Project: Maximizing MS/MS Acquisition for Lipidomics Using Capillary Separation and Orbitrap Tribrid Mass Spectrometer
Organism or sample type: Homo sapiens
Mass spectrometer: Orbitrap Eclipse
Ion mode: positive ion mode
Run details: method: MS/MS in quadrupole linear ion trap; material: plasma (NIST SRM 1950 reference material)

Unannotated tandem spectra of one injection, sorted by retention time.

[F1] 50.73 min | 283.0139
142.0930 100
88.1001 38
54.9600 10
56.9050 2
210.9780 2
83.0721 1

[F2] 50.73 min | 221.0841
148.9920 100
73.0400 22
91.0640 22
75.0700 9
93.0270 9
209.1291 7
177.0390 6
121.0940 5
208.8201 5
56.9511 4
95.0571 4
92.0951 4
69.0980 3
109.1241 3
139.0140 3
134.9900 2
89.1101 2
123.0160 2
73.9841 2
111.0790 2
195.0510 2
204.9760 2

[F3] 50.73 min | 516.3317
102.1090 100
88.0880 19
119.0471 11
355.2431 6
89.1090 6
85.0290 5
135.1341 4
415.2521 4
498.3651 3
73.9420 3
350.3191 3
327.3340 3
378.7420 3
379.8300 3
421.9980 3
132.9350 2
159.1640 2
360.1501 2
148.8931 2
109.1390 2
347.6950 2
86.0600 2

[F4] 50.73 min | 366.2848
56.9190 100
100.9831 81
306.3251 22
156.9850 22
80.9691 17
83.0170 16
108.9700 16
331.2760 16
84.9400 15
115.0080 14
135.1500 13
68.9230 11
85.8650 11
250.2240 10
81.9080 10
348.3750 9
193.1110 9
116.9180 8
246.1320 8
121.0710 7
216.0690 7
181.0750 7

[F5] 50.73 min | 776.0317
102.1131 100
88.0981 90
512.8050 56
517.7271 54
644.4200 43
513.7730 37
428.9790 35
444.6761 33
718.9900 29
581.9360 28
471.7901 26
549.9611 26
640.9760 26
429.7290 25
556.6970 24
452.7791 23
581.1451 21
545.8301 21
522.9230 20
415.9961 20
461.1780 19
443.7740 19

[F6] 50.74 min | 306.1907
99.0301 100
88.0970 67
112.9490 15
264.0260 11
89.0731 11
72.9990 10
143.0571 8
145.0741 8
219.9580 8
246.1230 7
218.1201 7
147.1190 7
56.9690 6
100.1110 6
210.1280 5
94.9741 5
114.0050 4
156.0700 4
179.2110 4
165.0561 4
287.8500 4
277.3260 4

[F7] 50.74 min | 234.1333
56.9821 100
179.0930 90
123.0191 9
217.1420 6
175.1310 5
101.0940 5
133.0550 5
119.1340 4
121.1031 4
193.1251 4
151.0970 3
109.0480 3
217.9140 3
107.1200 3
219.1341 3
161.0991 3
95.0550 3
156.0811 3
105.0120 3
199.2381 3
137.0450 3
189.0620 3

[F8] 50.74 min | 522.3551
184.1090 100
104.0701 56
102.0360 16
504.4201 11
300.1731 11
223.0251 11
212.0911 8
505.4021 7
421.3651 6
206.0341 6
476.2341 6
445.2290 5
358.7390 4
464.2391 4
215.9491 4
440.8941 4
400.7960 4
224.9920 4
462.2641 4
339.1730 4
256.0451 3
135.9920 3

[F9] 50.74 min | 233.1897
56.9051 100
176.9960 79
215.1880 51
95.0341 49
58.9750 38
121.1221 38
135.1100 34
107.0000 32
148.9730 30
204.9550 30
175.0780 30
191.1280 30
68.9950 28
173.0620 24
97.0490 23
163.0400 23
151.0530 22
81.1160 22
105.0911 21
218.0661 21
147.0890 20
130.9040 19

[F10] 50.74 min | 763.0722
102.0510 100
88.0941 28
710.2361 15
551.8260 15
202.0770 13
507.2750 10
408.4920 10
542.9601 10
360.7850 9
667.7980 9
676.2311 9
467.3210 9
286.1330 8
360.0540 8
358.7120 8
299.0410 8
434.0230 7
89.0361 7
688.8251 7
359.3270 7
705.7910 7
302.0950 7

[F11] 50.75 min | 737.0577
553.0360 100
511.0201 45
525.8540 41
468.9340 28
426.9390 24
384.6811 20
585.0240 19
658.7571 17
557.9000 15
659.1540 15
103.0720 13
595.0670 12
74.0640 12
400.7101 11
483.8441 11
371.7390 10
679.2380 8
646.2220 8
385.0760 8
482.2040 7
657.1870 6
660.8760 6

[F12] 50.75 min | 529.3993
104.0981 100
184.0571 93
511.4561 16
87.9790 6
476.8260 5
101.8570 4
212.9340 4
145.1080 4
86.0771 4
60.0230 4
346.1460 4
499.4240 4
511.8751 3
330.0891 3
257.9300 3
207.0760 3
85.0020 3
469.3270 3
297.6831 2
201.9501 2
333.1851 2
113.0231 2

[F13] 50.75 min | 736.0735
88.0370 100
551.9951 68
525.0330 67
383.6581 66
467.8761 64
509.9320 57
425.7180 38
356.0260 34
552.4050 29
583.8561 29
513.0690 29
398.7560 28
621.1010 27
657.8460 26
618.7070 22
616.0520 21
469.9300 19
397.9091 17
650.3450 17
426.2310 16
593.8390 16
384.2870 16

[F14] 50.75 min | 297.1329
227.0681 100
225.0370 35
54.9341 24
72.9430 22
91.0751 21
226.1610 21
228.9970 12
83.0630 12
68.9680 12
97.1150 11
283.0970 10
81.0201 10
70.9240 9
281.1511 9
95.0281 9
75.0021 8
133.0890 8
111.0620 5
149.0570 4
93.0210 4
279.2770 4
228.0550 4

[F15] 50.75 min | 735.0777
101.9721 100
550.9691 75
656.8301 23
511.8990 21
74.0240 19
88.1021 18
467.8460 17
184.0130 16
566.8860 16
508.9880 15
523.6540 14
536.1671 12
398.9240 11
123.1391 10
620.3220 10
614.8710 9
466.8610 9
432.4670 9
582.9561 8
524.9460 8
560.9330 7
611.0350 7

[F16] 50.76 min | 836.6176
184.0350 100
185.0571 23
654.6821 22
778.6390 20
577.6260 15
538.4551 10
827.4050 9
86.0511 7
779.0000 5
348.8520 5
362.1221 5
526.2570 4
655.1891 4
614.7180 4
85.0341 4
737.4580 4
653.5970 4
664.9370 4
331.3240 4
551.4210 4
567.5081 4
439.3551 4

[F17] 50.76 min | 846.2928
221.1520 100
239.0501 52
295.1360 42
298.9880 35
166.9750 22
224.9010 21
575.4930 19
225.2420 18
280.9590 15
691.6901 14
91.0330 14
601.5981 14
312.8550 14
340.3881 10
768.9720 10
683.9790 9
774.1010 9
369.1110 9
428.9520 9
697.0720 9
604.0670 9
737.6891 9

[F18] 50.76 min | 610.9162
356.1010 100
355.0540 54
469.0021 19
510.8411 19
299.1340 19
285.0611 18
73.0470 13
426.8790 12
356.7030 10
298.6810 10
91.0101 10
418.9891 9
514.6661 8
299.8411 8
220.9830 8
238.7861 8
483.7980 8
477.9780 7
542.7371 7
219.1141 7
415.8020 6
300.2160 6

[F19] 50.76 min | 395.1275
120.9710 100
225.2500 71
377.2461 45
197.0081 38
301.0340 33
136.9891 30
102.1181 28
56.9640 28
71.0880 27
279.0681 23
58.9820 23
311.0510 20
317.2850 20
335.1131 18
83.0621 16
105.1330 15
181.1420 14
244.9651 14
348.0130 14
128.9540 14
208.7910 13
198.9350 13

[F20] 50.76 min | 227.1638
54.9501 100
83.0010 47
72.9771 17
100.0190 3
121.0230 2
56.9760 2
68.9880 2
209.1160 2
106.9890 1
95.0551 1
102.0940 1
98.9050 1
108.9680 1
81.0840 1
71.0140 1
120.0580 1
52.9711 1

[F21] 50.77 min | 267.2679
56.9800 100
95.0680 35
99.0780 28
68.9080 26
96.9520 25
83.0181 21
249.1111 20
148.9651 18
151.1800 18
165.0240 18
100.9980 16
207.0271 15
225.2450 15
121.0141 15
137.1241 14
169.0680 14
179.1221 13
133.0851 13
54.9950 13
107.0060 13
104.9370 10
127.1421 10

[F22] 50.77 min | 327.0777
239.0670 100
221.0551 80
224.9630 28
98.9830 19
225.2690 15
73.0750 10
233.9660 8
226.8911 7
90.9540 6
153.0910 5
243.7291 5
154.0320 5
111.0240 4
83.1011 4
58.0290 4
163.9920 4
88.0420 3
95.1120 3
57.0740 3
149.1360 3
101.9901 3
268.2991 3

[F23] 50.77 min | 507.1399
123.0680 100
353.7220 93
381.9141 77
423.6880 42
424.0510 27
88.1040 23
465.8560 22
395.9141 19
368.6530 19
490.4111 16
479.6880 15
123.9280 14
423.3710 12
380.1630 11
305.8271 11
285.3220 11
424.4810 10
83.9780 10
448.1251 10
313.1200 10
89.0510 9
367.8910 9

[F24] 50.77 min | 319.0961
99.0350 100
121.0331 44
224.9841 20
259.2260 17
105.1130 17
148.9191 14
70.9521 13
308.9350 12
241.1641 11
95.1290 9
56.9530 9
301.2110 8
255.0951 7
137.1470 7
113.9930 7
128.9820 7
261.1571 7
108.9900 6
123.1000 6
111.1340 6
209.0340 5
75.0420 5

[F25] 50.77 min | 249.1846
194.1660 100
232.0630 96
161.8900 71
204.0641 69
98.9310 67
101.0411 66
56.9460 64
81.0461 58
131.0771 51
176.2011 49
189.9490 47
58.9800 40
104.9910 39
54.9461 35
163.0400 34
150.0630 34
136.0141 31
214.1511 30
138.1490 27
192.1241 26
161.1310 26
107.0280 25

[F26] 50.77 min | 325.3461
56.9431 100
83.1141 29
85.0521 29
307.0030 23
175.0681 21
68.9670 18
121.0670 15
102.0391 14
138.9390 13
108.9410 12
199.0870 12
255.0140 12
58.9781 11
110.9500 11
126.9871 10
265.2650 9
213.1521 9
67.0260 9
293.2440 8
73.9940 8
203.0861 8
229.2871 8

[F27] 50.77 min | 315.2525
56.9450 100
102.1210 76
216.1211 62
203.0151 60
85.0050 53
185.9490 42
228.0001 42
80.9770 42
203.9690 38
140.0860 37
91.0460 37
150.0901 34
226.9531 32
71.0161 32
123.0160 30
259.9810 30
139.0380 28
111.1150 27
96.9711 27
185.1291 25
176.0381 25
225.9031 22

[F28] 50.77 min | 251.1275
58.9631 100
148.9780 29
98.9911 24
233.0970 15
56.9990 13
120.1300 11
95.1180 10
153.1440 8
195.1180 5
191.1150 5
105.1250 5
208.9350 5
121.1530 3
215.2030 3
163.1340 3
109.0611 2
117.1000 2
177.0830 2
81.0510 2
158.9011 2
82.9131 2
134.9630 2

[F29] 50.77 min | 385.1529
129.0160 100
111.1280 66
146.9341 45
101.0780 31
226.8961 27
285.0310 27
71.0341 24
90.9990 21
355.0601 19
227.9370 18
56.9760 15
73.0010 14
226.0380 12
302.0190 9
227.2020 9
242.2510 9
150.9700 9
149.1231 7
239.8930 7
359.8401 7
73.9480 7
239.1471 7

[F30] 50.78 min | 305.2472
111.0471 100
69.0420 39
113.0500 25
99.0500 10
88.0411 5
81.0890 4
101.0640 4
199.0720 4
215.0201 3
73.0310 3
70.9470 3
112.1020 3
172.1230 3
143.1001 3
133.1481 3
258.1470 3
135.1491 2
286.9861 2
230.0220 2
120.8810 2
146.9030 2
201.8651 2

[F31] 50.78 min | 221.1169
91.0591 100
91.9550 56
72.9871 34
74.0071 22
162.0240 7
106.1151 7
87.0360 5
175.9541 5
165.9451 4
180.2110 4
148.0140 4
208.0240 4
93.0380 4
134.0350 3
194.1761 3
137.8551 3
95.9761 3
137.1240 3
144.1780 3
57.0100 2
75.0630 2
204.0640 2

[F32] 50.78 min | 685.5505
570.5100 100
570.8641 19
359.0460 16
429.0840 16
360.1430 10
73.0610 9
430.0220 8
570.1221 7
224.8580 7
225.1861 6
284.2030 6
102.1351 6
111.1320 6
355.9720 5
91.1080 5
355.0560 5
184.1510 5
151.1970 5
239.0510 5
269.2231 4
571.3510 4
163.0181 4

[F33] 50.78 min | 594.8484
470.8900 100
428.7531 87
357.0370 62
499.9120 49
428.3551 46
356.6730 42
485.6501 41
442.8750 40
446.4480 39
384.8791 37
311.9860 37
485.0210 36
426.3350 31
487.1450 29
409.2531 28
102.0981 28
366.6710 26
442.4571 26
355.2040 25
485.9531 25
386.7370 24
470.4990 23

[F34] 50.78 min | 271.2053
56.9860 100
142.1781 92
70.9870 80
84.9891 75
253.1221 72
215.1361 60
54.9980 58
211.2350 53
68.9660 51
228.9320 49
197.1131 43
109.0741 41
121.0071 40
146.9620 38
145.0540 35
81.0140 35
130.0230 35
161.0950 31
107.0410 30
183.1800 30
125.0730 29
137.0550 28

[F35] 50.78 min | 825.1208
88.1140 100
102.0220 94
551.4351 94
554.0120 69
239.0251 29
481.8610 28
459.4580 23
539.6021 23
552.9550 21
674.0220 21
184.0321 19
306.1070 18
593.6260 17
81.0091 17
551.9601 15
525.6400 14
515.0720 13
221.0090 13
305.2610 13
775.3200 12
219.2620 12
94.9930 12

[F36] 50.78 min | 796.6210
184.0540 100
185.0570 23
102.1380 17
524.5410 9
552.4600 5
81.0010 5
103.0990 4
264.2881 4
445.2300 4
396.6931 4
543.5320 4
214.0680 3
637.2060 3
744.7590 3
421.0130 3
137.0831 3
109.0870 3
86.0460 3
457.1980 3
257.9691 2
499.4560 2
397.7320 2

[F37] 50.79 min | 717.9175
523.8170 100
428.6660 53
580.9330 44
498.8300 35
608.0270 33
551.8430 31
566.0750 30
484.7551 29
442.9651 29
565.7380 28
537.7910 28
512.5300 27
485.1021 26
386.8981 26
510.9320 26
516.8511 25
512.9091 24
495.9441 24
358.8300 24
525.8511 23
544.8370 22
443.8091 21

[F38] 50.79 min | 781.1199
88.1080 100
551.9360 39
184.1150 33
524.9670 28
584.1340 22
583.8150 17
89.0860 15
598.5660 12
509.6690 12
425.7101 10
523.5870 9
652.2980 8
185.1021 8
510.1051 8
763.5170 6
722.4680 5
650.6650 5
694.3591 5
313.1611 5
383.8210 5
478.3770 5
551.6080 5

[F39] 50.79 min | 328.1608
239.0560 100
221.0390 85
225.0160 36
91.0991 11
98.9720 9
73.0470 8
56.9890 7
154.0161 3
227.1020 3
232.9020 3
111.0800 3
72.1040 3
238.1210 3
291.9561 3
95.0561 3
295.0580 3
230.2031 3
153.1640 2
71.0140 2
90.0210 2
275.1590 2
83.0500 2

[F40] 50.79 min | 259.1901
111.1180 100
122.9590 76
217.0270 67
129.1190 58
94.9950 50
119.0390 49
107.0080 45
100.9720 43
189.1271 38
57.0040 38
105.1330 37
147.0220 35
54.9710 32
231.0820 29
99.0510 29
199.0041 26
93.0600 25
160.9870 23
241.1771 22
132.9421 21
144.9880 21
166.0060 20

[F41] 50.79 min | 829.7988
570.5831 100
523.5410 28
183.9391 21
524.0250 6
225.0620 6
811.6721 5
646.4580 4
123.0210 3
85.0040 3
539.4710 3
374.0191 2
151.0440 2
556.4520 2
383.2291 2
569.5770 2
137.0561 2
770.4891 2
554.5220 2
72.0060 2
107.0700 2
299.1291 2
168.0610 2

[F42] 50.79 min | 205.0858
177.9420 100
132.9070 91
150.0271 70
114.9940 65
148.9550 61
120.9790 50
159.9840 36
148.0370 36
119.0821 34
83.0741 31
56.9990 27
121.9900 25
134.1610 22
88.0380 22
124.0051 20
141.9660 18
87.0990 18
123.1371 18
120.0401 17
131.9740 17
93.8640 17
105.9000 17

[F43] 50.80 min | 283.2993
142.0390 100
88.0141 37
54.9530 11
210.9870 1
56.9500 1

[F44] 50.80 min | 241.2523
69.0151 100
83.0551 97
57.0290 90
109.0640 80
102.0230 76
185.0370 64
213.0031 56
73.0031 50
223.1581 48
54.9281 46
105.0951 38
152.9700 33
85.0451 32
222.8250 31
91.0811 30
134.9741 29
121.0961 29
123.0841 26
99.0300 25
171.0231 24
139.0930 23
150.9091 23

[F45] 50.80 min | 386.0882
225.9480 100
225.0760 89
358.0331 87
240.0791 54
222.0870 44
239.0000 40
221.2070 32
91.0310 29
263.0310 26
73.0460 26
300.0461 24
148.9841 24
166.9700 22
244.9910 21
99.0021 21
219.0190 21
168.0100 21
227.9620 17
296.1200 16
74.0210 11
298.9950 10
226.8890 9

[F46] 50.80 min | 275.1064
105.0110 100
196.9930 62
257.1130 34
148.9870 30
122.9600 20
44.9250 17
144.9940 16
109.0300 16
57.0340 16
71.0840 15
229.0750 14
121.1301 13
133.0880 12
107.0091 12
95.0980 11
173.1060 11
162.9990 10
219.1311 10
81.0281 10
217.0650 10
174.8410 10
201.1531 10

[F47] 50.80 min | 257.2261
57.0090 100
54.9470 40
142.0740 40
69.0130 39
71.0840 36
94.9860 34
196.9991 32
83.1010 29
183.0530 28
121.0771 27
81.0230 25
163.1141 25
145.0701 24
91.1020 24
211.1810 23
140.9730 21
93.0270 21
105.0671 21
159.1380 20
99.0950 19
85.0490 18
103.0190 17

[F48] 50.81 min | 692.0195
550.0140 100
465.6721 34
507.7591 33
381.7090 29
423.7381 29
508.1150 25
582.0680 25
632.0430 22
540.9340 20
480.8220 19
102.1040 19
550.4260 16
522.8101 16
549.2240 16
554.9070 15
395.7371 14
382.7281 14
396.6860 14
466.1140 13
586.0950 12
549.6100 11
525.9680 11

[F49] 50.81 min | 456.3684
58.9140 100
357.1091 89
438.2691 66
101.0391 57
59.9520 56
327.3430 53
243.2970 51
167.1321 47
358.7920 45
386.7951 45
400.8230 45
414.1771 37
131.0130 37
142.0990 36
214.2271 36
210.9880 36
262.2650 36
312.3340 30
385.7230 28
171.9080 27
273.1790 27
338.0600 26

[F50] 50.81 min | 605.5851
346.3260 100
570.5950 83
135.0881 22
97.1050 22
81.0820 21
265.1740 20
109.1470 20
121.1310 19
83.0400 17
111.0940 15
499.9361 13
67.0610 12
571.0580 10
88.0800 9
71.0591 8
563.8350 8
85.0890 8
444.7840 8
249.2091 8
247.1781 7
69.0750 7
431.1300 6

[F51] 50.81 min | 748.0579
102.1091 100
624.7700 49
542.6380 47
501.1310 39
88.9870 28
726.6670 23
458.9431 22
510.7671 21
500.7220 21
446.0871 19
258.8630 19
522.7940 17
356.6630 17
537.1650 15
663.9680 14
547.5870 14
540.3460 13
720.3890 13
582.8640 13
499.5350 13
667.3990 13
110.8750 13

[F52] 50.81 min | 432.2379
119.0171 100
135.0430 31
98.9570 20
362.0940 14
361.0640 10
74.0101 10
414.0551 7
68.9770 7
344.1020 6
281.1850 5
393.4510 5
414.3620 5
415.2521 5
88.9880 5
226.0900 5
150.1040 4
358.1940 4
164.9691 4
133.0380 4
208.9490 4
147.0891 4
414.7080 3

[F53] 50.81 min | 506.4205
88.0730 100
102.0350 12
149.9951 4
97.1280 4
488.2200 3
86.0560 3
354.0720 3
219.1611 3
123.0791 2
183.8891 2
406.1430 2
189.1860 2
56.9771 2
210.2411 2
268.0980 2
489.4960 2
284.1820 2
71.0240 2
302.2000 2
456.3920 2
473.5730 2
301.2650 2

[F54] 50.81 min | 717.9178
511.9430 100
469.9460 65
385.6710 51
384.6510 51
606.8851 50
564.7710 38
428.1430 31
468.7390 30
426.7990 30
579.8080 28
522.8940 26
399.6581 26
514.7311 25
485.0110 22
516.0171 21
494.7711 20
401.0590 20
441.7610 18
538.8730 17
699.7110 15
484.6840 15
442.8170 15

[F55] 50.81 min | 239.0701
221.0681 100
72.9430 53
91.0480 49
89.0020 46
56.9551 31
104.9710 26
109.1340 17
81.0500 14
95.1060 13
83.1010 11
163.0771 10
71.0680 9
149.0790 9
54.9640 8
59.0631 8
164.9241 8
121.1080 7
69.0010 7
136.9790 7
119.0290 6
66.8980 6
123.0110 6

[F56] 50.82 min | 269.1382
99.0840 100
100.0771 52
56.9770 49
158.0360 23
70.9850 22
69.0241 11
169.0981 10
139.1130 9
95.1171 9
168.1140 8
102.9290 8
204.2131 8
235.0620 8
109.0320 8
241.8270 8
121.0671 7
80.9240 7
57.9940 7
144.0630 6
98.0641 6
95.9230 6
162.2000 5

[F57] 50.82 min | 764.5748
184.0280 100
102.1410 35
679.5570 8
625.5811 6
264.2541 5
339.3080 5
748.7151 4
493.2071 4
300.2800 4
265.2560 3
70.8890 3
560.2330 3
572.6460 3
311.2390 2
510.4441 2
85.0081 2
91.1210 2
88.1190 2
336.1320 2
502.9680 2
623.2080 2
133.1330 2

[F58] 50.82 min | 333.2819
197.0340 100
133.1321 54
149.0220 41
121.0030 37
273.0661 29
230.9631 27
56.9960 26
97.1110 25
119.0780 23
315.2360 23
290.9191 23
98.9771 21
80.9420 20
163.1110 19
95.0200 19
71.0960 18
89.0080 18
259.1540 14
164.9650 14
83.1120 13
150.0081 12
224.2390 11

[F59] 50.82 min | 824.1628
102.1410 100
552.9130 90
468.9610 61
525.7001 39
510.8760 36
578.5690 32
88.0590 28
183.9241 25
426.9231 24
226.0921 19
585.5030 19
265.9250 18
610.9840 16
549.3771 15
108.8871 13
524.5571 12
441.6860 12
410.2160 12
640.2830 11
197.0911 11
394.9200 10
753.0480 10

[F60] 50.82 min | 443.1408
203.1730 100
185.0641 27
139.1010 13
71.0140 11
56.9771 9
121.0880 5
149.0690 4
239.0430 3
222.2020 3
240.1600 2
167.0820 2
373.8890 2
157.0320 2
221.0870 1
356.0910 1
81.0700 1
315.0290 1
299.9840 1
204.2120 1
401.6760 1
72.9890 1
